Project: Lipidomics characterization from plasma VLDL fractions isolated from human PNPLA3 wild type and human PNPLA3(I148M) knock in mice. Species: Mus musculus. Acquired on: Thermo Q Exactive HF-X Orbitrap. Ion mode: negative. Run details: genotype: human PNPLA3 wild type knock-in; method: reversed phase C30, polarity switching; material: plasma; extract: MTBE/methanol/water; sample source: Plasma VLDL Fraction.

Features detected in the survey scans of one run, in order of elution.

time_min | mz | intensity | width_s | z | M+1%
14.53 | 511.474 | 5.6e4 | 11 | - | -
14.55 | 315.082 | 6.3e4 | 15 | - | -
14.56 | 244.107 | 5.7e4 | 14 | - | -
14.58 | 239.903 | 7.9e4 | 20 | - | -
14.58 | 399.960 | 7.2e4 | 8 | - | -
14.59 | 756.946 | 9.2e4 | 34 | - | -
14.59 | 743.595 | 5.2e4 | 8 | - | -
14.61 | 766.540 | 1.7e5 | 6 | 1 | 61
14.61 | 218.078 | 7.3e4 | 17 | - | -
14.62 | 446.907 | 1.6e5 | 7 | - | -
14.62 | 709.647 | 7.0e4 | 8 | - | -
14.64 | 304.914 | 1.1e5 | 194 | - | -
14.64 | 735.582 | 8.3e4 | 42 | - | -
14.64 | 616.870 | 7.1e4 | 20 | - | -
14.67 | 844.949 | 7.4e4 | 7 | - | -
14.67 | 203.060 | 5.6e4 | 8 | - | -
14.68 | 499.436 | 5.9e4 | 7 | - | -
14.70 | 511.474 | 7.2e4 | 11 | - | -
14.71 | 249.964 | 1.5e5 | 4 | - | -
14.71 | 235.919 | 8.0e4 | 39 | - | -
14.71 | 346.997 | 6.8e4 | 9 | - | -
14.71 | 288.936 | 5.5e4 | 8 | - | -
14.72 | 224.992 | 1.4e5 | 28 | - | -
14.74 | 237.931 | 7.6e4 | 5 | - | -
14.74 | 357.153 | 7.0e4 | 10 | - | -
14.74 | 636.878 | 5.1e4 | 11 | - | -
14.75 | 285.909 | 9.7e4 | 22 | - | -
14.75 | 701.585 | 8.2e4 | 31 | - | -
14.75 | 495.479 | 7.3e4 | 22 | - | -
14.77 | 840.946 | 8.2e4 | 29 | - | -
14.77 | 216.118 | 6.6e4 | 8 | - | -
14.77 | 247.983 | 6.3e4 | 18 | - | -
14.77 | 616.870 | 6.3e4 | 8 | - | -
14.77 | 212.965 | 6.1e4 | 7 | - | -
14.77 | 731.622 | 5.4e4 | 9 | - | -
14.78 | 411.385 | 7.3e4 | 19 | - | -
14.78 | 719.587 | 6.9e4 | 20 | - | -
14.80 | 232.932 | 1.9e5 | 6 | - | -
14.80 | 225.897 | 1.0e5 | 11 | - | -
14.80 | 237.076 | 9.1e4 | 23 | - | -
14.80 | 688.958 | 8.3e4 | 17 | - | -
14.80 | 259.936 | 7.8e4 | 9 | - | -
14.81 | 372.127 | 7.9e4 | 24 | - | -
14.81 | 439.889 | 6.8e4 | 11 | - | -
14.81 | 371.902 | 6.5e4 | 10 | - | -
14.83 | 248.827 | 1.1e5 | 13 | - | -
14.83 | 455.411 | 7.1e4 | 20 | - | -
14.84 | 814.602 | 9.6e4 | 20 | - | -
14.84 | 350.867 | 7.5e4 | 30 | - | -
14.84 | 610.843 | 7.3e4 | 17 | - | -
14.84 | 227.028 | 6.3e4 | 7 | - | -
14.86 | 249.214 | 9.3e4 | 19 | - | -
14.87 | 249.964 | 1.3e5 | 11 | - | -
14.89 | 742.540 | 1.5e5 | 10 | - | -
14.89 | 507.208 | 9.8e4 | 62 | - | -
14.89 | 253.145 | 9.2e4 | 20 | - | -
14.89 | 249.117 | 8.7e4 | 9 | - | -
14.90 | 355.087 | 7.6e4 | 21 | - | -
14.93 | 248.937 | 1.2e5 | 12 | - | -
14.93 | 280.090 | 9.4e4 | 29 | - | -
14.93 | 287.099 | 8.7e4 | 46 | - | -
14.93 | 236.106 | 7.9e4 | 7 | - | -
14.95 | 455.152 | 8.0e4 | 23 | - | -
14.95 | 756.946 | 7.4e4 | 5 | - | -
14.96 | 203.060 | 6.1e4 | 4 | - | -
14.96 | 602.854 | 5.9e4 | 8 | - | -
14.96 | 511.474 | 5.8e4 | 5 | - | -
14.97 | 225.897 | 9.3e4 | 5 | - | -
14.97 | 231.110 | 7.3e4 | 24 | - | -
14.97 | 658.820 | 6.8e4 | 13 | - | -
14.99 | 856.608 | 1.2e5 | 12 | - | -
14.99 | 230.041 | 7.2e4 | 47 | - | -
14.99 | 300.082 | 6.0e4 | 15 | - | -
14.99 | 212.965 | 5.3e4 | 8 | - | -
15.02 | 238.008 | 9.3e4 | 19 | - | -
15.02 | 814.602 | 7.6e4 | 5 | - | -
15.03 | 538.926 | 8.7e4 | 4 | - | -
15.03 | 562.875 | 7.8e4 | 21 | - | -
15.03 | 362.942 | 7.0e4 | 12 | - | -
15.03 | 239.903 | 6.5e4 | 11 | - | -
15.03 | 329.159 | 6.1e4 | 4 | - | -
15.03 | 209.154 | 5.9e4 | 15 | - | -
15.06 | 688.958 | 9.4e4 | 28 | - | -
15.06 | 369.103 | 8.4e4 | 11 | - | -
15.06 | 393.943 | 7.7e4 | 10 | - | -
15.06 | 346.998 | 6.3e4 | 27 | - | -
15.06 | 228.905 | 6.0e4 | 8 | - | -
15.08 | 357.117 | 8.8e4 | 11 | - | -
15.08 | 840.945 | 7.2e4 | 18 | - | -
15.08 | 292.090 | 6.9e4 | 19 | - | -
15.08 | 552.942 | 5.7e4 | 12 | - | -
15.09 | 249.117 | 8.7e4 | 11 | - | -
15.09 | 652.829 | 8.3e4 | 17 | - | -
15.09 | 358.087 | 7.0e4 | 10 | - | -
15.09 | 534.932 | 5.9e4 | 9 | - | -
15.12 | 756.945 | 8.8e4 | 69 | - | -
15.12 | 315.082 | 7.6e4 | 11 | - | -
15.12 | 920.951 | 5.4e4 | 9 | - | -
15.14 | 250.161 | 8.3e4 | 56 | - | -
15.14 | 455.411 | 6.7e4 | 19 | - | -
15.15 | 249.964 | 1.4e5 | 18 | - | -
15.15 | 495.479 | 7.3e4 | 6 | - | -
15.15 | 701.584 | 7.2e4 | 7 | - | -
15.17 | 224.991 | 1.3e5 | 13 | - | -
15.17 | 1095.853 | 6.8e4 | 7 | - | -
15.17 | 467.948 | 5.1e4 | 22 | - | -
15.18 | 616.871 | 7.9e4 | 4 | - | -
15.18 | 758.942 | 5.1e4 | 13 | - | -
15.20 | 262.990 | 9.9e4 | 112 | - | -
15.20 | 355.087 | 9.8e4 | 7 | - | -
15.20 | 482.958 | 8.0e4 | 16 | - | -
15.22 | 249.214 | 1.0e5 | 6 | - | -
15.22 | 300.082 | 7.5e4 | 17 | - | -
15.22 | 260.916 | 7.1e4 | 5 | - | -
15.22 | 227.028 | 6.6e4 | 13 | - | -
15.22 | 514.921 | 5.5e4 | 11 | - | -
15.24 | 288.937 | 6.8e4 | 19 | - | -
15.25 | 329.159 | 5.4e4 | 6 | - | -
15.28 | 208.073 | 9.2e4 | 45 | - | -
15.28 | 509.494 | 8.2e4 | 17 | - | -
15.28 | 455.152 | 6.7e4 | 10 | - | -
15.30 | 259.936 | 1.1e5 | 63 | - | -
15.31 | 658.820 | 6.3e4 | 14 | - | -
15.33 | 231.049 | 6.9e4 | 9 | - | -
15.33 | 371.902 | 5.7e4 | 7 | - | -
15.34 | 237.076 | 9.9e4 | 67 | - | -
15.34 | 209.154 | 7.5e4 | 26 | - | -
15.34 | 355.087 | 7.2e4 | 20 | - | -
15.36 | 249.964 | 2.0e5 | 11 | - | -
15.36 | 245.989 | 9.6e4 | 9 | - | -
15.36 | 495.479 | 8.2e4 | 7 | - | -
15.36 | 582.909 | 7.7e4 | 9 | - | -
15.36 | 458.895 | 5.8e4 | 19 | - | -
15.37 | 701.585 | 9.8e4 | 6 | - | -
15.37 | 239.903 | 6.5e4 | 14 | - | -
15.37 | 247.984 | 5.7e4 | 7 | - | -
15.37 | 231.110 | 5.3e4 | 8 | - | -
15.39 | 224.988 | 1.4e5 | 15 | - | -
15.40 | 362.941 | 8.3e4 | 9 | - | -
15.43 | 248.937 | 1.2e5 | 6 | - | -
15.43 | 372.127 | 1.0e5 | 20 | - | -
15.43 | 290.120 | 7.6e4 | 17 | - | -
15.43 | 652.829 | 6.8e4 | 13 | - | -
15.45 | 357.153 | 6.4e4 | 7 | - | -
15.46 | 285.909 | 9.1e4 | 41 | - | -
15.46 | 346.997 | 8.0e4 | 14 | - | -
15.46 | 353.955 | 7.7e4 | 10 | - | -
15.46 | 231.048 | 6.5e4 | 5 | - | -
15.47 | 218.078 | 9.6e4 | 34 | - | -
15.47 | 709.647 | 8.6e4 | 11 | - | -
15.47 | 208.049 | 6.8e4 | 10 | - | -
15.47 | 219.098 | 5.7e4 | 19 | - | -
15.47 | 230.097 | 5.0e4 | 23 | - | -
15.49 | 249.964 | 1.3e5 | 7 | - | -
15.49 | 357.116 | 1.1e5 | 13 | - | -
15.49 | 403.093 | 9.1e4 | 80 | - | -
15.50 | 770.961 | 8.1e4 | 11 | - | -
15.52 | 640.811 | 6.5e4 | 11 | - | -
15.52 | 590.898 | 6.5e4 | 12 | - | -
15.53 | 536.864 | 8.9e4 | 35 | - | -
15.53 | 443.151 | 7.4e4 | 12 | - | -
15.55 | 552.943 | 8.1e4 | 12 | - | -
15.56 | 562.875 | 1.9e5 | 8 | - | -
15.56 | 249.010 | 1.5e5 | 7 | - | -
15.56 | 249.964 | 1.2e5 | 7 | - | -
15.56 | 247.983 | 1.1e5 | 22 | - | -
15.56 | 482.958 | 8.7e4 | 11 | - | -
15.56 | 357.117 | 8.7e4 | 4 | - | -
15.56 | 260.916 | 8.2e4 | 9 | - | -
15.56 | 642.807 | 7.5e4 | 15 | - | -
15.56 | 582.909 | 6.4e4 | 11 | - | -
15.58 | 312.911 | 2.1e5 | 5 | - | -
15.58 | 390.871 | 2.0e5 | 4 | - | -
15.58 | 224.991 | 1.1e5 | 14 | - | -
15.58 | 317.966 | 8.7e4 | 12 | - | -
15.58 | 235.919 | 8.0e4 | 24 | - | -
15.58 | 239.903 | 7.1e4 | 10 | - | -
15.59 | 701.585 | 7.6e4 | 9 | - | -
15.59 | 287.070 | 7.3e4 | 36 | - | -
15.62 | 249.964 | 1.2e5 | 8 | - | -
15.62 | 616.870 | 6.8e4 | 7 | - | -
15.65 | 245.989 | 7.0e4 | 11 | - | -
15.65 | 514.922 | 7.0e4 | 4 | - | -
15.67 | 232.932 | 1.5e5 | 19 | - | -
15.67 | 390.871 | 1.2e5 | 7 | - | -
15.67 | 225.897 | 9.7e4 | 9 | - | -
15.68 | 425.401 | 1.0e5 | 48 | - | -
15.70 | 243.060 | 1.2e5 | 31 | - | -
15.71 | 230.041 | 8.7e4 | 47 | - | -
15.71 | 534.932 | 5.4e4 | 19 | - | -
15.74 | 248.730 | 1.4e5 | 30 | - | -
15.74 | 249.214 | 9.9e4 | 29 | - | -
15.76 | 249.010 | 1.7e5 | 8 | - | -
15.76 | 311.169 | 1.1e5 | 26 | - | -
15.76 | 292.090 | 6.4e4 | 6 | - | -
15.77 | 248.932 | 1.2e5 | 12 | - | -
15.77 | 685.590 | 1.1e5 | 11 | - | -
15.77 | 753.577 | 9.7e4 | 10 | - | -
15.77 | 301.524 | 6.5e4 | 11 | - | -
15.79 | 371.902 | 7.5e4 | 37 | - | -
15.79 | 466.944 | 5.2e4 | 7 | - | -
15.80 | 290.120 | 8.3e4 | 22 | - | -
15.80 | 701.586 | 7.0e4 | 9 | - | -
15.80 | 640.810 | 6.7e4 | 14 | - | -
15.82 | 224.987 | 1.3e5 | 17 | - | -
15.82 | 540.858 | 9.0e4 | 46 | - | -
15.82 | 472.936 | 7.1e4 | 17 | - | -
15.85 | 536.864 | 9.8e4 | 20 | - | -
15.85 | 301.115 | 6.5e4 | 7 | - | -
15.86 | 248.950 | 2.0e5 | 8 | - | -
15.86 | 832.609 | 1.2e5 | 11 | - | -
15.86 | 568.893 | 1.1e5 | 33 | - | -
15.86 | 262.990 | 9.4e4 | 44 | - | -
15.86 | 239.903 | 9.2e4 | 24 | - | -
15.86 | 413.091 | 8.2e4 | 13 | - | -
15.86 | 762.603 | 7.6e4 | 11 | - | -
15.86 | 209.154 | 7.5e4 | 23 | - | -
15.86 | 455.412 | 7.3e4 | 11 | - | -
15.88 | 249.964 | 1.9e5 | 15 | - | -
15.88 | 362.941 | 9.7e4 | 15 | - | -
15.88 | 554.874 | 9.7e4 | 13 | - | -
15.88 | 443.151 | 9.1e4 | 41 | - | -
15.88 | 552.942 | 8.2e4 | 20 | - | -
15.88 | 358.087 | 7.0e4 | 27 | - | -
15.88 | 582.909 | 6.9e4 | 15 | - | -
15.88 | 772.957 | 6.5e4 | 8 | - | -
15.88 | 467.948 | 6.4e4 | 31 | - | -
15.89 | 652.828 | 9.4e4 | 14 | - | -
15.89 | 688.958 | 8.7e4 | 27 | - | -
15.89 | 372.127 | 8.4e4 | 12 | - | -
15.89 | 632.884 | 6.0e4 | 8 | - | -
15.90 | 317.097 | 9.9e4 | 123 | - | -
15.90 | 325.184 | 9.2e4 | 58 | - | -
15.90 | 427.972 | 7.3e4 | 10 | - | -
15.90 | 329.159 | 7.0e4 | 8 | - | -
15.90 | 590.898 | 6.9e4 | 5 | - | -
15.90 | 634.882 | 6.9e4 | 7 | - | -
15.90 | 414.125 | 6.8e4 | 6 | - | -
15.90 | 582.882 | 6.5e4 | 5 | - | -
15.92 | 453.432 | 1.7e5 | 36 | - | -
15.92 | 514.894 | 1.2e5 | 8 | - | -
15.92 | 514.921 | 8.1e4 | 8 | - | -
15.92 | 500.907 | 7.6e4 | 8 | - | -
15.92 | 458.895 | 6.7e4 | 10 | - | -
15.93 | 709.647 | 9.2e4 | 17 | - | -
15.93 | 396.892 | 8.5e4 | 28 | - | -
15.93 | 492.856 | 6.0e4 | 9 | - | -
15.93 | 640.811 | 5.5e4 | 4 | - | -
15.95 | 455.152 | 1.1e5 | 29 | - | -
15.95 | 538.927 | 1.0e5 | 32 | - | -
15.95 | 507.208 | 9.1e4 | 59 | - | -
15.95 | 642.807 | 8.0e4 | 7 | - | -
15.95 | 539.505 | 7.2e4 | 13 | - | -
15.96 | 770.961 | 7.7e4 | 11 | - | -
15.99 | 357.153 | 7.0e4 | 17 | - | -
16.01 | 260.916 | 7.0e4 | 4 | - | -
16.02 | 249.964 | 1.5e5 | 14 | - | -
16.02 | 840.946 | 9.4e4 | 9 | - | -
16.04 | 350.868 | 1.1e5 | 11 | - | -
16.05 | 288.937 | 9.2e4 | 19 | - | -
16.05 | 550.945 | 7.7e4 | 33 | - | -
16.05 | 237.931 | 5.9e4 | 9 | - | -
16.05 | 439.889 | 5.8e4 | 8 | - | -
16.07 | 482.958 | 8.5e4 | 52 | - | -
16.07 | 652.830 | 8.0e4 | 14 | - | -
16.07 | 301.526 | 6.7e4 | 11 | - | -
16.08 | 701.585 | 8.5e4 | 20 | - | -
16.08 | 582.882 | 7.5e4 | 21 | - | -
16.10 | 353.955 | 1.0e5 | 67 | - | -
16.10 | 640.809 | 9.5e4 | 8 | - | -
16.10 | 230.098 | 7.4e4 | 9 | - | -
16.11 | 425.400 | 6.8e4 | 12 | - | -
16.13 | 236.930 | 1.8e5 | 16 | - | -
16.13 | 390.871 | 1.5e5 | 6 | - | -
16.13 | 225.897 | 1.4e5 | 11 | - | -
16.13 | 232.932 | 1.3e5 | 20 | - | -
16.13 | 278.111 | 8.5e4 | 24 | - | -
16.13 | 209.926 | 7.7e4 | 16 | - | -
16.13 | 301.115 | 7.1e4 | 8 | - | -
16.13 | 500.906 | 6.8e4 | 16 | - | -
16.14 | 677.545 | 1.4e5 | 8 | - | -
16.14 | 285.909 | 9.9e4 | 46 | - | -
16.14 | 610.843 | 7.2e4 | 28 | - | -
16.14 | 260.916 | 7.1e4 | 5 | - | -
16.14 | 762.602 | 6.7e4 | 44 | - | -
16.16 | 609.558 | 1.2e5 | 8 | - | -
16.16 | 313.047 | 6.8e4 | 7 | - | -
16.17 | 247.795 | 9.9e4 | 112 | - | -
16.17 | 371.902 | 9.2e4 | 6 | - | -
16.17 | 235.919 | 6.0e4 | 9 | - | -
16.22 | 249.010 | 1.5e5 | 8 | - | -
16.22 | 770.961 | 7.3e4 | 6 | - | -
16.22 | 216.118 | 6.2e4 | 14 | - | -
16.23 | 249.964 | 1.3e5 | 7 | - | -
16.23 | 224.986 | 1.0e5 | 16 | - | -
16.23 | 624.860 | 8.9e4 | 45 | - | -
16.23 | 372.127 | 6.8e4 | 10 | - | -
16.25 | 483.443 | 1.3e5 | 185 | - | -
16.25 | 536.929 | 1.1e5 | 74 | - | -
16.25 | 616.871 | 6.1e4 | 9 | - | -
16.26 | 455.152 | 7.4e4 | 6 | - | -
16.26 | 203.060 | 6.0e4 | 11 | - | -
16.27 | 582.909 | 7.4e4 | 20 | - | -
16.27 | 523.509 | 6.0e4 | 8 | - | -
16.29 | 550.880 | 9.7e4 | 111 | - | -
16.29 | 312.911 | 7.1e4 | 6 | - | -
16.30 | 610.843 | 7.2e4 | 6 | - | -
16.30 | 306.919 | 7.1e4 | 13 | - | -
16.32 | 224.991 | 1.3e5 | 42 | - | -
16.32 | 249.214 | 9.7e4 | 14 | - | -
16.32 | 287.070 | 8.4e4 | 31 | - | -
16.32 | 538.926 | 6.8e4 | 21 | - | -
16.33 | 249.964 | 1.2e5 | 4 | - | -
16.33 | 231.048 | 7.5e4 | 10 | - | -
16.35 | 654.825 | 1.2e5 | 21 | - | -
16.35 | 229.108 | 5.2e4 | 9 | - | -
16.36 | 249.014 | 1.2e5 | 5 | - | -
16.36 | 311.169 | 1.0e5 | 21 | - | -
16.36 | 709.647 | 8.9e4 | 12 | - | -
16.36 | 414.125 | 7.6e4 | 13 | - | -
16.36 | 590.898 | 6.2e4 | 13 | - | -
16.38 | 248.829 | 1.0e5 | 88 | - | -
16.38 | 362.942 | 7.4e4 | 22 | - | -
16.39 | 507.208 | 1.0e5 | 34 | - | -
16.41 | 209.154 | 7.7e4 | 55 | - | -
16.41 | 227.028 | 7.1e4 | 34 | - | -
16.42 | 329.158 | 9.7e4 | 47 | - | -
16.44 | 471.943 | 7.2e4 | 12 | - | -
16.44 | 602.854 | 6.0e4 | 6 | - | -
16.44 | 455.412 | 5.3e4 | 5 | - | -
16.45 | 237.076 | 1.1e5 | 14 | - | -
16.45 | 208.073 | 7.7e4 | 33 | - | -
16.45 | 244.107 | 7.2e4 | 20 | - | -
16.45 | 232.932 | 7.0e4 | 7 | - | -
16.45 | 552.943 | 6.7e4 | 24 | - | -
16.45 | 454.435 | 5.6e4 | 9 | - | -
16.47 | 325.185 | 8.8e4 | 26 | - | -
16.47 | 241.095 | 7.2e4 | 8 | - | -
16.48 | 294.179 | 7.4e4 | 14 | - | -
16.48 | 640.811 | 6.0e4 | 11 | - | -
16.51 | 249.964 | 1.7e5 | 13 | - | -
16.51 | 224.991 | 1.3e5 | 17 | - | -
16.51 | 287.070 | 9.7e4 | 7 | - | -
16.51 | 500.907 | 7.0e4 | 7 | - | -
16.53 | 610.842 | 6.7e4 | 13 | - | -
16.54 | 770.961 | 7.4e4 | 18 | - | -
16.54 | 203.060 | 6.3e4 | 11 | - | -
16.56 | 560.876 | 1.3e5 | 22 | - | -
16.56 | 538.926 | 1.1e5 | 14 | - | -
16.56 | 371.901 | 1.0e5 | 8 | - | -
16.56 | 249.119 | 9.3e4 | 107 | - | -
16.57 | 245.989 | 1.0e5 | 19 | - | -
16.57 | 497.459 | 7.0e4 | 17 | - | -
16.57 | 228.905 | 6.6e4 | 7 | - | -
16.60 | 248.730 | 1.5e5 | 6 | - | -
16.60 | 249.214 | 1.1e5 | 6 | - | -
16.60 | 701.584 | 8.2e4 | 18 | - | -
16.60 | 349.875 | 8.1e4 | 7 | - | -
16.61 | 300.081 | 9.5e4 | 87 | - | -
16.61 | 357.153 | 9.1e4 | 14 | - | -
16.61 | 301.115 | 8.1e4 | 26 | - | -
16.61 | 231.048 | 7.1e4 | 14 | - | -
16.63 | 249.964 | 1.2e5 | 6 | - | -
16.63 | 358.087 | 8.9e4 | 24 | - | -
16.63 | 582.881 | 8.6e4 | 9 | - | -
16.63 | 736.586 | 5.2e4 | 8 | - | -
16.64 | 756.946 | 8.2e4 | 20 | - | -
16.64 | 386.130 | 7.6e4 | 18 | - | -
16.66 | 362.942 | 8.8e4 | 6 | - | -
16.66 | 301.525 | 6.7e4 | 16 | - | -
16.67 | 534.932 | 6.6e4 | 12 | - | -
16.69 | 443.151 | 8.9e4 | 38 | - | -
16.69 | 342.053 | 5.1e4 | 4 | - | -
16.70 | 396.892 | 9.2e4 | 57 | - | -
16.70 | 288.936 | 8.5e4 | 27 | - | -
16.70 | 582.909 | 8.2e4 | 13 | - | -
16.70 | 313.046 | 6.0e4 | 5 | - | -
16.70 | 731.623 | 5.7e4 | 6 | - | -
16.72 | 259.936 | 1.1e5 | 43 | - | -
16.72 | 239.903 | 9.3e4 | 24 | - | -
16.72 | 285.909 | 7.9e4 | 17 | - | -
16.72 | 235.919 | 7.7e4 | 12 | - | -
16.72 | 602.854 | 7.7e4 | 7 | - | -
16.73 | 652.829 | 9.7e4 | 47 | - | -
16.73 | 219.098 | 6.6e4 | 14 | - | -
16.73 | 640.810 | 6.2e4 | 16 | - | -
16.75 | 709.647 | 1.0e5 | 70 | - | -
16.75 | 250.160 | 9.1e4 | 74 | - | -
16.75 | 218.078 | 7.9e4 | 80 | - | -
16.76 | 357.115 | 1.1e5 | 9 | - | -
16.78 | 550.945 | 8.1e4 | 28 | - | -
16.79 | 262.990 | 8.5e4 | 20 | - | -
16.79 | 264.934 | 6.3e4 | 8 | - | -
16.79 | 472.936 | 6.3e4 | 15 | - | -
16.79 | 227.982 | 5.8e4 | 6 | - | -
16.79 | 241.095 | 5.5e4 | 6 | - | -
16.81 | 455.411 | 8.2e4 | 17 | - | -
16.81 | 582.882 | 7.9e4 | 4 | - | -
16.82 | 610.843 | 6.2e4 | 8 | - | -
16.85 | 425.400 | 9.8e4 | 30 | - | -
